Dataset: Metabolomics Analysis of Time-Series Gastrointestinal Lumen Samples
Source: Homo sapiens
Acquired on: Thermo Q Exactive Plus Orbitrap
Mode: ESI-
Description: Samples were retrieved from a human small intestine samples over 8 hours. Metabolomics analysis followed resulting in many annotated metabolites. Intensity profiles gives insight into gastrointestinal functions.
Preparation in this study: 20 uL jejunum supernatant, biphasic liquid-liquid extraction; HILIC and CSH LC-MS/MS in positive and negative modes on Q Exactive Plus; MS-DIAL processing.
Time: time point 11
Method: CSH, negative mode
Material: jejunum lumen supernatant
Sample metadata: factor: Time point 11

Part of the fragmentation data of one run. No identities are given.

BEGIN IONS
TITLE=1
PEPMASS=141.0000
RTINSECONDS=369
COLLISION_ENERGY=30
72.747 100
118.031 91
END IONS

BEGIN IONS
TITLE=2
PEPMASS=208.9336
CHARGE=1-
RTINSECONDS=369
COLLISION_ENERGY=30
94.977 15
127.000 100
130.105 15
154.946 17
171.193 17
172.957 67
203.820 18
END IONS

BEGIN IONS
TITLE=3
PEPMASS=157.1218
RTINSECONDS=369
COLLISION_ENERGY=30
73.040 2
75.007 4
79.003 2
93.052 5
96.974 4
98.937 16
113.095 5
113.925 66
136.997 3
157.122 100
END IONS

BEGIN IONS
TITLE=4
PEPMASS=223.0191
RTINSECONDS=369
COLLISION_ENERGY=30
102.381 6
125.868 5
129.550 6
141.015 100
END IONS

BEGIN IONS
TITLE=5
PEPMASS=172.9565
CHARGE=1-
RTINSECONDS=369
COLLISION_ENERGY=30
154.946 100
172.956 19
END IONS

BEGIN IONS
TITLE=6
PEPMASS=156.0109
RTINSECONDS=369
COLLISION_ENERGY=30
78.972 3
79.980 3
92.049 45
156.011 100
END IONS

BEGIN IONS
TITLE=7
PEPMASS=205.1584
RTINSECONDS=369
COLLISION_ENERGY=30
124.227 2
127.821 1
197.103 7
205.159 100
END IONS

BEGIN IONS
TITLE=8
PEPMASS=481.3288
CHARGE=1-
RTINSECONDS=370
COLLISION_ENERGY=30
375.314 100
391.229 96
447.880 81
453.300 82
END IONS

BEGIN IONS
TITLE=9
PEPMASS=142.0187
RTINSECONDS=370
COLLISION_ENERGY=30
74.940 91
89.095 84
92.880 81
94.956 79
96.081 99
101.123 90
110.006 95
122.896 100
122.909 83
126.167 93
138.185 98
END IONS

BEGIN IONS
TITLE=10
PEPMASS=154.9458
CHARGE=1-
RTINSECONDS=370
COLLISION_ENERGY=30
72.991 6
94.979 1
154.946 100
END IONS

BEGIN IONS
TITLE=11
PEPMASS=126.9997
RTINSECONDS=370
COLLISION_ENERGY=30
75.903 87
93.532 100
END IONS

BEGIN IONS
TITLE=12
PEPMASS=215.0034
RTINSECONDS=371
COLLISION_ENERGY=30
93.052 4
138.038 4
142.995 4
143.998 4
147.099 19
149.115 41
154.946 100
172.956 13
196.992 8
END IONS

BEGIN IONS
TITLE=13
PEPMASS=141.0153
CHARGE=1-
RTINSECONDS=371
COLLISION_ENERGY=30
72.501 83
83.359 85
83.614 89
94.522 100
END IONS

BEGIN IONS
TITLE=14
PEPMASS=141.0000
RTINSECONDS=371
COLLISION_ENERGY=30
85.961 93
98.017 100
END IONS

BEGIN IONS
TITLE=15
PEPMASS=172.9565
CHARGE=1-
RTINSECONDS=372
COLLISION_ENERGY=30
154.946 100
172.956 20
END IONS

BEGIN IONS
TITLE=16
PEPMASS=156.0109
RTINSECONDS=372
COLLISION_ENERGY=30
78.972 3
79.980 4
92.049 50
156.011 100
END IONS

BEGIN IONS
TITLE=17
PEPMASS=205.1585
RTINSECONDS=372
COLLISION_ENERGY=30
73.771 1
78.447 1
102.721 1
118.062 1
205.158 100
END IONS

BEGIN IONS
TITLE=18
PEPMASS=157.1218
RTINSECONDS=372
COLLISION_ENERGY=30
75.007 7
91.066 2
93.052 10
98.938 12
113.096 3
113.925 48
157.122 100
END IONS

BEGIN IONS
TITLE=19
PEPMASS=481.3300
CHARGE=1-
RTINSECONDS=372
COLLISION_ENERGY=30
81.869 73
111.871 85
131.101 77
304.220 97
323.330 85
331.295 83
391.238 100
END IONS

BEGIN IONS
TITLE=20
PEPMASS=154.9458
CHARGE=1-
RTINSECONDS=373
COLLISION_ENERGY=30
72.991 8
96.404 1
115.017 1
154.946 100
END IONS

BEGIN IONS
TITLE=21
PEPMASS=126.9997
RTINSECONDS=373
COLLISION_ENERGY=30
102.215 100
END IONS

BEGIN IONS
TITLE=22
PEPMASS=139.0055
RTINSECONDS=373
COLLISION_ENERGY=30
72.010 4
96.959 100
109.874 4
139.005 29
END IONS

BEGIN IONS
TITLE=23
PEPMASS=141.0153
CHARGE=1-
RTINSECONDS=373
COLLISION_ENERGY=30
89.374 94
122.868 100
END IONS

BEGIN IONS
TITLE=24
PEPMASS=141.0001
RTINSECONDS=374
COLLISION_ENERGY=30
76.530 100
94.646 91
END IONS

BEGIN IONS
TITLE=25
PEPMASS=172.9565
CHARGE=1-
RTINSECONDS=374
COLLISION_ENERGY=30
154.946 100
172.956 20
END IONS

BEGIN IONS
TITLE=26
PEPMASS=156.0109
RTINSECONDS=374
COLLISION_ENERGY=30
78.972 2
79.979 3
92.049 50
156.011 100
END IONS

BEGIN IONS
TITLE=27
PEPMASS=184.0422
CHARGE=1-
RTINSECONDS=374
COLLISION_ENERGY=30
75.453 2
76.969 4
97.417 3
107.433 2
141.449 2
166.032 14
184.042 100
END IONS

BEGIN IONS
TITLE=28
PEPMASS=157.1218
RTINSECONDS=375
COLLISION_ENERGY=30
75.007 6
79.085 3
92.049 2
93.052 12
98.938 15
113.925 66
157.122 100
END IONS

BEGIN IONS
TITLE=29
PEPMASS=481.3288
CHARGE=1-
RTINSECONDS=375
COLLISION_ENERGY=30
157.502 85
201.238 100
264.105 68
327.568 71
471.333 76
END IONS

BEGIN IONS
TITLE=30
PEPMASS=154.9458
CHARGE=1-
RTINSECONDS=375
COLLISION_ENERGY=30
72.991 6
101.601 1
154.946 100
END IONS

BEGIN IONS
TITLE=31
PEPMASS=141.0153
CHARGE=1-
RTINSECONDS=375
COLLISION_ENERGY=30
70.980 89
77.058 99
84.021 86
85.923 76
95.875 100
113.069 71
131.145 88
END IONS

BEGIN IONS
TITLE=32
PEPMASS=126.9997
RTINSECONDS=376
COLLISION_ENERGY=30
84.100 84
95.892 100
96.907 95
END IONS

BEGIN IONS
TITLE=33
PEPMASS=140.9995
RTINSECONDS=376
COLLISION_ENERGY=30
83.824 100
104.900 89
112.985 88
END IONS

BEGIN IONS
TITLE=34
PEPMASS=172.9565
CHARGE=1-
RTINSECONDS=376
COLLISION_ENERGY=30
154.946 100
172.956 21
END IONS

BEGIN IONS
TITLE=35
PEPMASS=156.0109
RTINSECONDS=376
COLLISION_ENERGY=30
78.972 2
79.979 2
92.049 46
156.011 100
END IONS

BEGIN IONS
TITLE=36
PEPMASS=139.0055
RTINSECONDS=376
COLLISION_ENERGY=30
96.958 100
113.847 5
121.075 5
139.006 22
END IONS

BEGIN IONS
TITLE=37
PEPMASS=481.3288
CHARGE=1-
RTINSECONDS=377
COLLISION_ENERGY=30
94.438 88
97.317 90
100.671 97
147.459 92
153.610 100
END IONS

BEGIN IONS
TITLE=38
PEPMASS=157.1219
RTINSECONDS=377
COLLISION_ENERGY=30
75.007 5
93.053 3
98.938 16
113.096 3
113.143 3
113.925 78
157.122 100
END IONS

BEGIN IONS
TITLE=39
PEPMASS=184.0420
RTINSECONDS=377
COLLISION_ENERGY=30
76.968 7
94.938 2
94.979 2
113.871 2
132.067 2
166.031 10
184.042 100
END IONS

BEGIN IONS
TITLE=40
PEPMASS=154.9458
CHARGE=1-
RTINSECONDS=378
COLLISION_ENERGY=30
72.991 1
90.341 1
93.335 1
110.392 1
154.946 100
END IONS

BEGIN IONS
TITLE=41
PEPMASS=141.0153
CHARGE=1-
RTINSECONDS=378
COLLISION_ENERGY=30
72.024 76
79.971 57
84.060 70
95.066 81
95.894 100
108.899 59
117.138 64
118.931 60
120.057 70
123.008 68
END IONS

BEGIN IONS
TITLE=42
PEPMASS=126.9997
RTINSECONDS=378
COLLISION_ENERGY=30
74.106 100
END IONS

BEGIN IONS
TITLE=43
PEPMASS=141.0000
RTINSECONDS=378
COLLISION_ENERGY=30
117.632 100
END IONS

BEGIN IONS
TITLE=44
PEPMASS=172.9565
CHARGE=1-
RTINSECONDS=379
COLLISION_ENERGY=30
154.946 100
172.956 20
END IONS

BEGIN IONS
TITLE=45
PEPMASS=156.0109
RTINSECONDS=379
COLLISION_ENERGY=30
78.972 3
79.979 4
92.049 48
156.011 100
END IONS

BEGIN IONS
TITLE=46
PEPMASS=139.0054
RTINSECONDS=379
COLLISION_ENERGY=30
88.942 3
96.959 100
111.256 3
130.822 3
139.005 33
END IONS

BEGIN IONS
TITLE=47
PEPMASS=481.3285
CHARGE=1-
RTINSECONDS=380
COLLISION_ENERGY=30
195.160 61
201.142 89
285.697 66
391.234 100
END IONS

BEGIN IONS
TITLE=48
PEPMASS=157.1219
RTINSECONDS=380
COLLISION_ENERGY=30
75.007 3
93.052 10
96.975 4
98.937 24
113.096 3
113.925 79
137.176 2
157.122 100
END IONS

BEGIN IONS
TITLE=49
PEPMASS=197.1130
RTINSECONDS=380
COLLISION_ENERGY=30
152.590 59
154.947 100
187.059 72
END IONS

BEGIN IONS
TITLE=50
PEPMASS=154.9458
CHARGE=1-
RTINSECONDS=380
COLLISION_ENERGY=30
72.991 2
75.795 1
154.946 100
END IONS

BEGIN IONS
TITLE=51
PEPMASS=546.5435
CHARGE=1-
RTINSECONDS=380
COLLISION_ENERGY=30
264.288 100
281.247 10
END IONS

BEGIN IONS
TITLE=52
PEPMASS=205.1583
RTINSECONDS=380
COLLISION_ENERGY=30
128.928 2
155.144 1
205.159 100
END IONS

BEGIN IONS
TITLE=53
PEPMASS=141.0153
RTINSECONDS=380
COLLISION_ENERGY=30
92.823 100
END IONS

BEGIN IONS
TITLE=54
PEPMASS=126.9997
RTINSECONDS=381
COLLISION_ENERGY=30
126.903 100
END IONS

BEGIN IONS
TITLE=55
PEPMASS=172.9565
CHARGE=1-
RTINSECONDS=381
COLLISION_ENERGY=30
154.946 100
172.956 20
END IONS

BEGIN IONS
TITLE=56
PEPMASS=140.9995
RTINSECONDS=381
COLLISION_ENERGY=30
83.963 78
85.588 76
103.686 100
END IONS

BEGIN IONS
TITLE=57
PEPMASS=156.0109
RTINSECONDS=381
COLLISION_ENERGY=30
78.972 2
79.979 4
92.049 49
156.011 100
END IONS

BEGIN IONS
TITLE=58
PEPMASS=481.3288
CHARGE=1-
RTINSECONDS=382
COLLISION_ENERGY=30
111.926 63
127.479 60
201.241 100
391.239 76
END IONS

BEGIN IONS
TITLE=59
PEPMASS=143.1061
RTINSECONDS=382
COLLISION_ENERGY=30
72.315 42
92.408 42
110.565 44
116.402 40
143.106 100
END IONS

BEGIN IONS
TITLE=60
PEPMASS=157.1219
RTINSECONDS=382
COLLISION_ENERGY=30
75.007 8
89.023 3
93.052 5
98.938 16
113.005 2
113.096 3
113.925 80
114.932 3
157.122 100
END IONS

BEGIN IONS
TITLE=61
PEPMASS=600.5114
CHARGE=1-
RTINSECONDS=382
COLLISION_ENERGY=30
123.174 100
127.537 88
169.965 83
171.839 93
277.353 87
541.464 93
END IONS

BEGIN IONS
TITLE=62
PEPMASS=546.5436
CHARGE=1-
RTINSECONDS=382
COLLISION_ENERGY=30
264.288 100
281.248 12
END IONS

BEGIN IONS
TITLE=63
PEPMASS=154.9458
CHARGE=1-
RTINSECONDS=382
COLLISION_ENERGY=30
72.991 6
106.669 1
120.048 1
154.946 100
END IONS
